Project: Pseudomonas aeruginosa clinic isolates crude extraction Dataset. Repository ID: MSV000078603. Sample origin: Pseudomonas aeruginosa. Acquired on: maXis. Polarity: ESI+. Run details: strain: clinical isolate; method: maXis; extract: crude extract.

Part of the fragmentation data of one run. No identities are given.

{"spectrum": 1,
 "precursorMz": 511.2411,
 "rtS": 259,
 "ms2": [[116.066,7],[130.063,6],[136.070,10],[183.137,3],[213.117,10],[215.126,3],[217.127,4],[227.110,79],[228.114,13],[229.149,12],[255.105,100],[256.109,22],[257.116,4],[283.101,34],[284.103,6],[337.158,3],[376.196,3],[401.685,4]]}

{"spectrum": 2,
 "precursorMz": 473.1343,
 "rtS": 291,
 "ms2": [[116.070,15],[132.925,15],[145.184,18],[195.146,16],[224.228,24],[230.149,17],[244.161,34],[303.216,16],[305.097,16],[308.899,17],[323.881,15],[333.382,16],[336.888,16],[337.151,16],[358.866,16],[364.184,15],[371.665,16],[378.143,15],[402.261,15],[407.155,16],[409.167,88],[409.353,16],[409.454,15],[410.170,19],[417.071,31],[428.828,15],[471.170,21],[473.132,100]]}

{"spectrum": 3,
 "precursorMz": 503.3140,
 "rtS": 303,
 "ms2": [[62.891,3],[211.079,9],[244.163,100],[245.166,29],[246.166,3],[256.162,5],[257.165,5],[258.175,9],[260.156,100],[261.161,28],[339.212,3],[390.858,4],[416.832,4]]}

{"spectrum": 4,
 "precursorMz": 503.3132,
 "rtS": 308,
 "ms2": [[123.083,7],[123.930,9],[141.098,6],[141.178,8],[141.978,8],[150.944,6],[202.944,7],[206.893,7],[208.088,6],[211.057,6],[218.040,6],[244.126,7],[244.163,100],[245.162,20],[245.191,7],[257.108,6],[258.180,8],[260.157,68],[261.162,9],[304.832,8],[314.128,9],[329.879,8],[372.836,6],[387.139,8],[394.278,6],[397.988,8],[441.963,7],[481.886,7]]}

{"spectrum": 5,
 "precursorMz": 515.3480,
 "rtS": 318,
 "ms2": [[256.162,7],[258.178,100],[259.182,15],[260.157,35]]}

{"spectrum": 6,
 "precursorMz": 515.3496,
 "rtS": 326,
 "ms2": [[175.010,4],[256.162,5],[258.141,16],[258.178,100],[259.180,23],[260.156,64],[261.155,5],[270.175,3],[361.099,3],[395.116,4],[409.159,5],[425.130,4],[443.140,6],[444.142,5],[461.147,5],[471.133,5],[489.143,4]]}

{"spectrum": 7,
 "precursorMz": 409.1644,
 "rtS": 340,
 "ms2": [[115.868,11],[120.926,11],[132.993,15],[161.072,11],[217.077,15],[233.927,12],[249.100,12],[251.163,13],[256.889,11],[273.878,12],[284.194,14],[304.037,11],[316.839,21],[321.200,55],[322.207,16],[329.886,11],[334.858,28],[339.209,48],[340.207,17],[342.873,12],[343.883,15],[352.859,17],[357.222,24],[358.863,11],[360.356,11],[361.297,12],[368.880,21],[409.164,100]]}

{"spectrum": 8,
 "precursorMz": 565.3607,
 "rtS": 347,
 "ms2": [[292.158,14],[294.175,100],[295.177,31],[312.181,6]]}

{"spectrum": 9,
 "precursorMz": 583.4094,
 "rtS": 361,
 "ms2": [[284.193,11],[285.193,5],[286.208,72],[287.209,23],[298.208,100],[299.212,19],[300.216,8]]}

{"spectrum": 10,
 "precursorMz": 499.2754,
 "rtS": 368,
 "ms2": [[122.059,7],[158.049,7],[158.991,9],[169.041,12],[183.095,60],[184.066,10],[187.052,11],[188.057,7],[201.099,9],[211.126,29],[217.100,7],[238.224,7],[266.947,6],[329.023,7],[329.146,44],[330.151,10],[343.897,6],[353.219,89],[354.228,25],[357.178,26],[377.138,7],[379.136,8],[444.254,7],[473.059,7],[491.774,8],[497.248,9],[497.294,8],[499.274,100]]}

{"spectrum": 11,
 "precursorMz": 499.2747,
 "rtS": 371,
 "ms2": [[169.041,18],[183.093,42],[184.070,9],[184.095,8],[187.051,9],[192.943,15],[205.092,6],[210.950,10],[211.123,21],[232.951,7],[242.151,7],[302.970,7],[313.273,9],[319.198,7],[321.191,7],[326.086,8],[329.150,42],[330.156,9],[353.221,38],[354.222,9],[357.177,7],[360.288,8],[363.129,9],[379.133,17],[406.176,7],[443.809,7],[474.713,7],[499.274,100]]}

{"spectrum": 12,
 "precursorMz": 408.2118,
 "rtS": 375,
 "ms2": [[110.070,14],[134.024,100],[196.114,13],[197.126,15],[214.926,20],[229.977,13],[235.109,13],[236.110,13],[255.115,13],[263.074,15],[264.059,19],[272.041,14],[300.334,16],[301.197,13],[306.665,15],[307.854,15],[321.201,41],[325.052,14],[334.847,23],[339.174,13],[339.209,73],[340.207,24],[348.137,19],[352.008,19],[357.219,19],[367.141,30],[370.885,14],[405.154,15]]}

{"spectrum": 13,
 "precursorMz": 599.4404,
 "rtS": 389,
 "ms2": [[298.208,19],[300.224,100],[301.228,30],[302.231,4],[322.204,3]]}

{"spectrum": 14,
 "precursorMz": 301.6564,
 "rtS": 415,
 "ms2": [[58.004,47],[121.936,43],[123.112,59],[153.021,37],[155.112,42],[166.922,43],[173.045,43],[174.048,36],[176.065,38],[179.096,36],[184.055,38],[185.007,57],[185.081,61],[191.160,40],[194.907,37],[195.908,38],[198.085,45],[199.097,43],[203.077,38],[209.077,40],[213.003,43],[213.035,42],[221.102,48],[227.089,100],[245.098,53],[245.901,43],[270.995,38],[285.239,47]]}

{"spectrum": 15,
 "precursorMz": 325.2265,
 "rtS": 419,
 "ms2": [[73.009,50],[130.062,50],[136.071,54],[146.058,71],[149.924,56],[155.864,52],[159.062,100],[161.130,53],[173.074,95],[174.051,57],[175.060,96],[186.087,52],[186.214,98],[191.853,50],[198.088,65],[200.072,56],[201.056,50],[214.081,80],[230.109,56],[233.054,71],[258.152,60],[259.868,63],[284.241,78],[287.776,56],[289.913,67],[298.201,50],[308.202,60],[323.332,52]]}

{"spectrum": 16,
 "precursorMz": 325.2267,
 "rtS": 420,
 "ms2": [[97.031,34],[104.888,33],[112.979,35],[115.071,39],[120.983,44],[146.091,39],[154.995,38],[159.063,71],[167.023,43],[172.069,62],[175.061,40],[181.048,32],[182.096,38],[184.838,34],[185.080,100],[186.083,41],[186.214,57],[209.079,36],[221.120,32],[224.040,36],[242.135,35],[256.159,35],[257.140,32],[263.116,33],[267.155,32],[282.182,34],[308.193,37],[323.349,38]]}

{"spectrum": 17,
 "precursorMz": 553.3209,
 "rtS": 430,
 "ms2": [[158.989,2],[169.041,3],[185.007,1],[187.052,5],[211.124,31],[212.127,4],[220.027,1],[229.139,2],[245.025,4],[253.104,2],[272.154,2],[278.054,1],[305.115,2],[357.178,39],[358.183,7],[359.183,3],[407.266,46],[408.267,12],[409.267,2],[433.172,2],[475.754,1],[513.129,1],[553.321,100]]}

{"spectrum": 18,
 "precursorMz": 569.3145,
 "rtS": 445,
 "ms2": [[172.065,3],[185.007,6],[187.046,3],[211.051,15],[211.122,15],[229.062,7],[245.029,6],[282.186,4],[286.172,4],[292.146,3],[295.135,4],[297.974,4],[330.128,3],[369.177,3],[381.182,3],[381.253,23],[382.259,11],[399.187,58],[400.195,10],[410.170,5],[421.283,5],[428.198,3],[451.016,4],[514.369,3],[525.175,3],[550.955,3],[567.338,7],[569.313,100]]}

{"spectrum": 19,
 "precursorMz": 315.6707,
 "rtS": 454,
 "ms2": [[106.083,41],[134.058,38],[134.932,36],[137.132,45],[146.053,36],[160.976,34],[165.128,39],[179.223,40],[187.046,35],[201.129,41],[212.942,46],[217.113,39],[221.096,45],[227.089,86],[236.908,39],[253.162,43],[255.123,66],[267.154,41],[268.161,41],[268.206,35],[273.134,42],[276.901,37],[285.165,100],[286.179,48],[288.219,38],[289.151,35],[304.180,39],[314.164,36]]}

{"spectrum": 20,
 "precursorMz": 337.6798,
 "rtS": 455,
 "ms2": [[105.074,20],[121.099,20],[134.932,20],[161.961,36],[167.120,26],[179.966,26],[192.963,39],[197.890,24],[207.778,22],[210.962,24],[212.153,23],[213.073,23],[222.880,26],[229.211,20],[239.089,40],[257.098,100],[275.111,92],[279.094,21],[279.187,20],[285.168,46],[289.158,20],[294.910,30],[296.154,25],[299.105,20],[303.078,22],[307.146,21],[319.047,32],[323.054,26]]}

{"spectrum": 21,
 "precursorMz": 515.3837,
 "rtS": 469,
 "ms2": [[231.134,9],[350.249,100],[350.312,3],[350.751,45],[351.251,16],[353.252,3],[359.252,7],[359.749,3],[513.339,3]]}

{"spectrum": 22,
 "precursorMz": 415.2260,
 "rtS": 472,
 "ms2": [[97.098,18],[109.097,11],[111.075,14],[121.107,13],[137.015,15],[163.146,11],[202.848,12],[213.947,13],[222.097,11],[244.917,11],[247.250,10],[251.248,12],[282.901,11],[295.187,98],[296.185,21],[297.190,19],[313.108,11],[313.196,91],[314.197,31],[314.845,11],[321.847,10],[331.206,100],[332.211,26],[336.903,11],[339.280,10],[350.220,11],[368.871,18],[413.314,51]]}

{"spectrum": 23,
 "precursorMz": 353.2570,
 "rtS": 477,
 "ms2": [[87.998,78],[88.956,78],[109.098,87],[129.048,85],[135.108,77],[147.927,55],[174.046,75],[175.050,65],[179.025,68],[194.111,59],[203.080,58],[210.964,59],[213.081,65],[214.122,78],[222.889,97],[223.897,100],[240.085,51],[264.095,78],[266.142,78],[268.874,55],[281.171,87],[285.846,85],[288.918,58],[298.143,54],[311.866,64],[331.373,71],[338.182,62],[343.134,68]]}

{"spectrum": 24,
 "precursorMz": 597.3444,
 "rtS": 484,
 "ms2": [[65.076,12],[179.115,9],[194.938,12],[199.873,9],[211.049,12],[211.080,11],[211.125,14],[229.070,10],[294.964,11],[308.214,8],[309.163,10],[311.266,9],[316.903,10],[399.143,9],[399.188,21],[400.188,15],[409.284,24],[410.282,15],[427.220,26],[428.225,9],[431.332,9],[446.806,10],[477.165,9],[496.793,9],[541.356,9],[571.399,9],[595.352,13],[597.347,100]]}

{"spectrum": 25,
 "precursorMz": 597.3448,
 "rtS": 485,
 "ms2": [[138.053,18],[181.991,13],[184.082,16],[211.054,14],[211.083,13],[212.078,14],[244.173,16],[263.187,14],[298.208,15],[329.081,15],[340.677,14],[341.133,17],[399.189,31],[400.846,13],[409.282,19],[411.235,16],[427.225,22],[450.311,13],[479.119,15],[500.755,15],[513.228,15],[520.972,13],[531.245,13],[549.255,13],[562.884,14],[563.869,14],[567.280,15],[597.346,100]]}

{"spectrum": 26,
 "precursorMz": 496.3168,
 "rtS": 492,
 "ms2": [[117.092,5],[133.090,7],[134.088,7],[144.079,6],[156.851,6],[166.086,7],[188.089,5],[217.069,6],[218.969,5],[226.953,6],[314.179,6],[333.149,5],[342.880,7],[363.759,6],[379.936,6],[382.188,6],[388.729,5],[404.494,6],[413.197,6],[417.173,5],[433.255,5],[452.306,6],[457.316,6],[468.308,6],[472.194,9],[481.249,7],[493.247,6],[496.315,100]]}

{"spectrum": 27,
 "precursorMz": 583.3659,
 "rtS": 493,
 "ms2": [[187.060,12],[196.981,7],[202.916,8],[211.080,9],[212.093,6],[230.146,8],[239.153,18],[244.164,6],[253.102,7],[267.184,6],[272.074,6],[280.155,7],[286.169,12],[357.184,12],[359.168,7],[363.254,7],[375.179,8],[385.210,24],[386.213,10],[431.241,7],[437.313,33],[438.309,7],[452.824,8],[488.186,7],[516.830,7],[536.743,6],[581.859,6],[583.366,100]]}

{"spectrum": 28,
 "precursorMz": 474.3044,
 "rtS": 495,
 "ms2": [[135.112,9],[155.174,8],[205.822,8],[242.089,9],[248.864,9],[273.931,10],[308.105,15],[309.045,9],[317.129,10],[326.294,8],[363.163,16],[367.151,10],[368.696,11],[368.940,9],[387.076,9],[392.795,11],[393.769,10],[409.265,9],[419.223,9],[431.266,10],[434.170,13],[448.144,8],[453.741,8],[470.290,10],[471.350,47],[472.259,11],[472.359,36],[474.303,100]]}

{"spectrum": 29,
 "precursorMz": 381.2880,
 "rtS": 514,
 "ms2": [[98.975,16],[108.973,17],[112.025,45],[119.083,15],[121.027,18],[130.997,87],[131.998,28],[149.008,34],[149.034,15],[155.016,14],[208.137,15],[219.947,17],[223.042,48],[295.200,18],[323.216,61],[324.217,35],[324.289,14],[328.215,14],[332.855,14],[336.841,16],[341.225,100],[342.231,37],[342.328,16],[359.234,44],[360.238,24],[360.307,16],[361.868,17],[377.212,14]]}

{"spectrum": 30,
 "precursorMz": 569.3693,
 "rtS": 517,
 "ms2": [[158.956,19],[175.134,12],[203.040,16],[206.073,12],[226.948,12],[249.080,14],[251.163,13],[261.966,14],[263.194,15],[279.183,100],[280.190,24],[313.179,27],[314.174,15],[322.001,15],[322.868,12],[329.166,93],[330.173,32],[331.164,14],[344.163,12],[360.228,13],[381.289,12],[390.842,13],[406.786,14],[415.505,14],[451.236,12],[457.800,12],[513.453,16],[569.363,18]]}

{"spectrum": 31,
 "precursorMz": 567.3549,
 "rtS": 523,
 "ms2": [[58.034,12],[72.087,13],[161.820,12],[189.078,15],[226.946,13],[238.036,12],[247.300,14],[259.903,15],[277.074,12],[277.169,100],[278.175,19],[279.188,81],[280.192,29],[286.183,15],[308.308,12],[313.173,19],[317.835,14],[327.150,56],[329.168,74],[331.159,15],[376.787,16],[390.854,13],[405.739,14],[415.870,12],[460.801,14],[479.287,23],[553.358,12],[563.284,14]]}

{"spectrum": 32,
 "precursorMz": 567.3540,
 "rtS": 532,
 "ms2": [[64.032,4],[120.987,4],[158.963,3],[166.861,4],[171.051,4],[226.946,7],[247.889,4],[250.177,7],[265.315,4],[273.151,5],[277.169,100],[278.172,23],[279.185,19],[280.186,4],[287.185,4],[313.166,11],[314.176,5],[327.151,73],[328.153,11],[329.164,15],[330.160,6],[337.177,3],[476.196,3],[500.324,4],[506.943,4],[532.856,4],[561.208,4],[567.352,9]]}

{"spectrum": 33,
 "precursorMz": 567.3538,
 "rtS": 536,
 "ms2": [[157.914,8],[158.955,14],[187.187,8],[195.004,7],[226.945,36],[227.126,7],[245.159,8],[247.898,7],[256.206,8],[272.202,7],[277.170,100],[278.169,11],[279.185,37],[298.871,8],[300.148,7],[309.241,8],[313.173,16],[327.153,55],[328.157,8],[329.162,9],[330.168,20],[348.832,7],[368.887,7],[371.148,7],[385.196,7],[420.964,8],[442.478,7],[503.206,7]]}

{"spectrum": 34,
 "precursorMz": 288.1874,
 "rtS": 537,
 "ms2": [[88.962,5],[93.058,6],[102.954,5],[128.951,7],[130.055,5],[146.054,9],[148.062,5],[157.110,5],[161.034,5],[173.810,5],[174.046,9],[175.058,80],[176.062,20],[186.049,41],[186.128,6],[187.054,6],[188.064,18],[188.100,6],[189.071,12],[210.084,7],[214.085,8],[215.086,5],[221.919,5],[254.144,5],[286.139,6],[286.170,19],[286.205,8],[288.188,100]]}

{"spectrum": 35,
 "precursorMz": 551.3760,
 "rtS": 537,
 "ms2": [[133.069,11],[150.903,10],[162.937,9],[165.049,9],[171.914,9],[184.060,11],[211.100,10],[226.069,9],[237.169,10],[280.145,8],[282.169,11],[283.072,10],[315.138,11],[322.015,9],[364.184,11],[393.663,12],[439.199,9],[456.495,11],[463.294,12],[468.162,12],[474.275,9],[478.841,11],[479.261,9],[511.612,10],[533.449,11],[548.260,10],[549.368,18],[551.376,100]]}

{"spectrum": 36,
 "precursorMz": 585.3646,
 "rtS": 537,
 "ms2": [[140.959,8],[182.015,10],[205.080,9],[216.826,9],[270.056,10],[270.174,9],[276.108,8],[279.117,8],[295.179,8],[296.894,10],[298.204,10],[332.866,8],[391.216,9],[400.862,8],[406.673,15],[422.839,9],[443.164,10],[511.765,10],[521.217,9],[522.280,10],[532.292,8],[553.368,8],[553.863,9],[562.430,10],[582.598,10],[583.295,10],[583.393,11],[585.365,100]]}

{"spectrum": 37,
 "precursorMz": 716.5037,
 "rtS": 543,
 "ms2": [[220.095,5],[239.230,13],[245.220,6],[269.158,5],[271.149,5],[282.275,7],[304.902,5],[313.294,6],[314.267,5],[319.254,5],[322.279,5],[327.231,5],[337.180,5],[359.907,5],[362.860,6],[378.886,5],[398.861,7],[403.259,5],[422.189,5],[460.278,5],[470.372,6],[473.189,5],[478.273,5],[491.315,6],[496.323,6],[575.487,100],[576.492,46],[577.491,12]]}

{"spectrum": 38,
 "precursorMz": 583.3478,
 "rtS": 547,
 "ms2": [[65.955,3],[174.117,3],[184.844,3],[196.042,3],[200.162,3],[277.173,4],[279.116,4],[280.119,5],[280.861,3],[281.128,3],[282.137,5],[310.379,3],[330.883,4],[330.971,3],[331.163,3],[348.884,5],[383.815,3],[395.361,3],[398.853,3],[401.187,4],[401.938,3],[403.196,3],[416.182,3],[454.114,3],[476.348,3],[511.778,3],[581.317,3],[583.349,100]]}

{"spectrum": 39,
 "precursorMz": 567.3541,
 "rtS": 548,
 "ms2": [[102.986,4],[125.026,4],[158.959,5],[181.045,4],[219.971,4],[225.131,5],[226.946,28],[253.061,5],[257.110,4],[259.146,4],[261.160,5],[277.169,100],[278.173,23],[279.186,19],[280.186,9],[286.171,4],[288.195,5],[298.919,4],[300.217,4],[300.881,6],[313.173,22],[327.150,32],[328.151,15],[329.166,12],[496.301,4],[517.052,4],[565.323,7],[567.346,6]]}

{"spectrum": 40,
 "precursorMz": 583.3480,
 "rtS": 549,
 "ms2": [[220.160,6],[223.056,7],[223.900,7],[226.048,5],[226.939,5],[240.905,6],[254.198,5],[269.001,5],[281.130,65],[282.139,25],[308.896,10],[312.871,6],[401.183,7],[415.169,8],[423.244,5],[424.234,6],[463.786,5],[478.826,7],[496.292,6],[517.120,6],[522.337,53],[523.353,8],[524.769,5],[544.137,6],[546.366,7],[580.450,6],[581.257,5],[583.348,100]]}

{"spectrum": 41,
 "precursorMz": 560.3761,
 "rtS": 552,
 "ms2": [[92.979,9],[102.982,10],[113.092,11],[120.992,11],[173.073,58],[183.169,24],[184.175,10],[193.009,9],[220.932,9],[233.061,9],[236.123,17],[242.907,13],[254.135,9],[281.286,11],[288.917,9],[299.866,10],[308.894,13],[312.861,14],[312.932,12],[448.251,16],[449.250,11],[498.339,12],[500.352,23],[515.310,11],[557.422,10],[557.765,10],[558.352,19],[560.378,100]]}

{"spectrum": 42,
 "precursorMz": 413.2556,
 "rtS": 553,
 "ms2": [[126.881,9],[131.001,11],[140.956,17],[145.990,8],[148.896,9],[170.998,24],[184.941,14],[189.010,54],[190.012,23],[197.940,11],[213.012,9],[222.975,12],[225.937,11],[228.931,8],[238.856,9],[240.914,9],[241.999,8],[271.792,10],[277.074,8],[300.876,10],[301.133,100],[302.143,10],[323.237,15],[338.317,10],[342.153,14],[342.228,9],[396.327,8],[413.254,38]]}

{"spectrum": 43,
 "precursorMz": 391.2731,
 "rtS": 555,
 "ms2": [[50.956,11],[51.919,11],[58.911,9],[90.969,11],[98.890,9],[106.141,10],[133.890,11],[149.017,100],[150.023,13],[167.029,10],[184.879,6],[216.000,11],[230.067,8],[268.914,7],[277.796,10],[279.145,9],[282.049,5],[316.004,9],[321.990,5],[331.199,9],[340.255,9],[382.888,11],[389.234,9],[389.294,9],[391.272,21]]}

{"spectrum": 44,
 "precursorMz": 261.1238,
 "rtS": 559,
 "ms2": [[60.050,10],[63.973,9],[64.901,8],[93.910,8],[103.045,8],[104.083,9],[120.081,8],[130.999,7],[133.053,7],[146.056,7],[147.062,10],[157.068,9],[158.044,8],[158.062,7],[158.981,10],[172.843,8],[174.049,18],[174.085,7],[175.057,100],[176.064,20],[187.056,12],[188.071,12],[189.069,17],[190.080,9],[218.069,10],[244.077,8],[248.122,9],[261.123,12]]}

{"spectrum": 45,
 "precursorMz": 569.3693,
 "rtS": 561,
 "ms2": [[158.959,32],[220.132,14],[226.944,100],[238.147,14],[248.122,57],[249.124,27],[266.130,58],[277.170,14],[279.185,87],[280.186,29],[293.875,14],[301.204,16],[304.811,14],[312.070,14],[313.170,25],[315.177,22],[322.854,20],[329.165,47],[330.165,28],[390.843,16],[433.801,14],[438.820,14],[458.366,16],[460.261,49],[461.247,18],[484.282,14],[512.354,54],[569.377,27]]}

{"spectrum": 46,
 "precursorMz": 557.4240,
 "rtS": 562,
 "ms2": [[198.946,6],[208.223,5],[240.914,5],[262.900,7],[284.201,6],[286.166,6],[288.913,13],[298.222,7],[298.902,7],[312.870,7],[325.253,6],[330.883,7],[331.873,7],[332.884,6],[382.820,5],[385.173,5],[400.838,8],[403.862,6],[418.857,5],[435.169,6],[446.248,8],[463.341,6],[486.346,6],[498.346,5],[515.082,6],[515.691,6],[526.452,6],[557.423,100]]}

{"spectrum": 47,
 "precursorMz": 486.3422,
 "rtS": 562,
 "ms2": [[122.051,7],[125.091,8],[158.956,10],[163.128,13],[172.070,10],[212.029,9],[220.928,11],[244.074,12],[262.105,9],[263.100,9],[304.881,11],[311.824,7],[312.918,15],[314.196,7],[321.112,9],[324.869,9],[339.221,9],[354.932,7],[365.879,10],[373.951,9],[374.219,80],[375.223,37],[377.167,7],[422.819,8],[430.741,8],[433.358,9],[454.487,8],[486.343,100]]}

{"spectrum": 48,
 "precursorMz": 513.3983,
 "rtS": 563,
 "ms2": [[124.094,3],[189.084,3],[193.150,3],[211.085,3],[217.101,3],[274.257,2],[300.941,3],[314.859,3],[323.362,2],[324.131,3],[324.880,2],[325.131,2],[343.215,3],[383.808,3],[401.228,3],[407.841,3],[420.842,3],[433.275,3],[434.792,3],[446.306,2],[446.852,3],[461.015,2],[468.790,3],[471.345,3],[473.316,3],[474.795,2],[511.832,3],[513.398,100]]}

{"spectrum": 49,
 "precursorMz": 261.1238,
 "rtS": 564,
 "ms2": [[56.965,7],[62.002,7],[66.931,6],[74.911,6],[113.093,6],[129.055,5],[132.073,5],[145.083,6],[146.060,9],[147.062,17],[158.057,7],[161.044,7],[167.805,6],[174.048,6],[175.058,100],[175.845,6],[176.061,6],[177.066,5],[189.073,5],[222.987,7],[229.826,7],[230.088,5],[235.936,6],[244.089,6],[248.005,5],[248.125,11],[253.944,6],[261.124,18]]}

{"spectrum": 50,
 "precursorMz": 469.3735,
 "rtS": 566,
 "ms2": [[150.134,11],[183.217,10],[197.967,9],[220.928,12],[254.241,20],[259.028,10],[265.960,9],[274.171,10],[276.121,7],[281.184,7],[282.237,11],[350.982,9],[360.209,9],[385.161,11],[398.857,10],[400.058,9],[404.134,8],[410.279,11],[423.162,6],[427.307,8],[441.662,9],[463.885,9],[466.811,10],[467.151,6],[467.306,13],[467.426,8],[467.524,20],[469.373,100]]}

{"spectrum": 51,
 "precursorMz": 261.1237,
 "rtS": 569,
 "ms2": [[50.944,6],[56.026,5],[69.924,5],[107.069,6],[119.065,7],[119.096,5],[128.044,7],[130.061,5],[132.078,5],[146.055,11],[147.064,17],[148.108,7],[149.097,5],[150.854,5],[161.041,5],[162.053,18],[163.057,7],[175.057,100],[176.062,19],[179.899,7],[186.128,5],[188.064,10],[189.072,5],[230.112,6],[246.113,5],[248.124,7],[259.150,5],[261.125,15]]}
